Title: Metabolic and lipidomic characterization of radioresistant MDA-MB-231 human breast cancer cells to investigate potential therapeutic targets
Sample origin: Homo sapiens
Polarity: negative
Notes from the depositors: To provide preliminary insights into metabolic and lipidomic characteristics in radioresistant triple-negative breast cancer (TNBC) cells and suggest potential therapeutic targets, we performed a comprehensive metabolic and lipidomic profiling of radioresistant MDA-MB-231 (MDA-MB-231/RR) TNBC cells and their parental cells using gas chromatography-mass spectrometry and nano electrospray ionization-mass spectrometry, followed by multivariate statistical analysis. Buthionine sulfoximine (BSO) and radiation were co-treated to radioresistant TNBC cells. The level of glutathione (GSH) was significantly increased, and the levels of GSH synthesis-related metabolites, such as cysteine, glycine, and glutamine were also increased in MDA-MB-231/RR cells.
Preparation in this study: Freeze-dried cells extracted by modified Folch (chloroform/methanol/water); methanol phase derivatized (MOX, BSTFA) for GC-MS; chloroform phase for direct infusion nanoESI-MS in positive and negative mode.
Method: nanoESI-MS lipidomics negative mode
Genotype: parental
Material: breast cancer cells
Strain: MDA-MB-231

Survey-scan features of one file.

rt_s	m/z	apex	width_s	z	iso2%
4	577.5	2.6e3	1	-	-
4	634.9	2.9e3	5	-	-
4	618.2	2.6e3	1	-	-
4	792.4	2.6e3	4	-	-
4	640.4	2.4e3	2	1	-
4	593.5	4.5e3	4	-	-
4	750.6	3.1e3	2	-	-
4	649.1	2.5e3	6	-	-
4	835.7	6.0e3	1	-	-
4	606.1	2.7e3	1	-	-
4	744.6	2.5e3	2	-	-
4	775.3	2.5e3	2	-	-
4	534.4	6.8e3	2	-	-
4	806.9	5.1e3	10	-	-
4	557.9	3.9e3	7	-	-
4	612.3	3.8e3	2	-	-
4	832.2	3.1e3	13	-	-
4	615.2	3.1e3	8	-	-
4	861.9	2.8e3	2	-	-
4	568.0	5.7e3	7	-	-
4	539.2	5.4e3	1	-	-
4	592.1	4.7e3	6	-	-
4	534.0	3.6e3	9	-	-
4	761.8	3.6e3	1	-	-
4	819.5	3.5e3	3	-	-
4	838.6	2.9e3	2	-	-
4	641.0	2.4e3	4	-	-
4	835.5	6.0e3	12	-	-
4	608.7	5.9e3	2	-	-
4	593.1	3.0e3	8	-	-
4	816.4	2.7e3	5	-	-
5	615.9	5.7e3	11	-	-
5	631.0	4.0e3	2	-	-
5	508.6	3.8e3	2	-	-
5	1068.7	3.1e3	3	1	-
5	556.3	2.8e3	6	-	-
5	859.5	2.4e3	6	-	-
5	580.0	3.1e3	2	-	-
5	776.9	2.8e3	1	-	-
5	639.9	2.6e3	4	-	-
5	642.0	2.6e3	6	-	-
5	747.6	6.2e3	2	-	-
5	579.1	3.0e3	5	-	-
5	864.6	3.0e3	6	-	-
5	615.0	2.7e3	2	-	-
5	582.4	5.7e3	12	-	-
5	609.8	5.6e3	9	-	-
5	607.2	4.4e3	2	-	-
5	889.6	2.9e3	4	-	-
5	581.8	2.8e3	1	-	-
5	1065.8	2.7e3	6	-	-
5	764.5	2.6e3	10	-	-
5	821.5	2.4e3	4	1	-
5	748.5	5.8e3	6	-	-
5	558.3	4.7e3	8	-	-
5	566.7	4.0e3	1	-	-
5	885.1	3.6e3	1	-	-
5	609.3	6.1e3	7	-	-
5	808.5	4.6e3	1	-	-
5	600.4	2.4e3	7	-	-
5	592.4	3.7e3	3	-	-
5	757.5	3.3e3	4	-	-
5	835.0	2.7e3	3	-	-
5	598.3	2.5e3	3	-	-
6	616.1	5.3e3	4	-	-
6	776.5	3.6e3	4	-	-
6	594.9	4.7e3	5	-	-
6	791.4	2.9e3	6	-	-
6	746.5	2.9e3	11	-	-
6	862.5	2.8e3	2	-	-
6	509.9	2.6e3	2	-	-
6	588.0	4.6e3	9	-	-
6	590.2	4.0e3	5	-	-
6	588.9	4.0e3	9	-	-
6	774.4	3.1e3	9	-	-
6	883.6	2.8e3	5	-	-
6	615.1	2.7e3	6	-	-
6	510.6	4.6e3	2	-	-
6	792.4	2.6e3	8	1	-
6	507.1	2.5e3	8	-	-
6	746.5	2.4e3	6	-	-
6	610.1	6.1e3	3	-	-
6	511.4	4.5e3	2	-	-
6	613.3	3.1e3	3	-	-
6	844.7	2.9e3	1	-	-
6	806.0	2.4e3	1	-	-
6	610.9	6.7e3	7	1	-
6	538.0	6.5e3	9	-	-
6	719.6	3.2e3	7	-	-
6	512.0	2.6e3	5	-	-
6	887.0	2.4e3	1	-	-
6	777.6	2.8e3	3	-	-
6	649.0	2.6e3	7	-	-
7	580.1	3.5e3	8	-	-
7	540.2	3.4e3	4	1	-
7	550.5	2.7e3	4	-	-
7	568.2	5.8e3	3	-	-
7	789.9	3.9e3	3	-	-
7	552.1	3.0e3	8	-	-
7	624.0	2.8e3	6	-	-
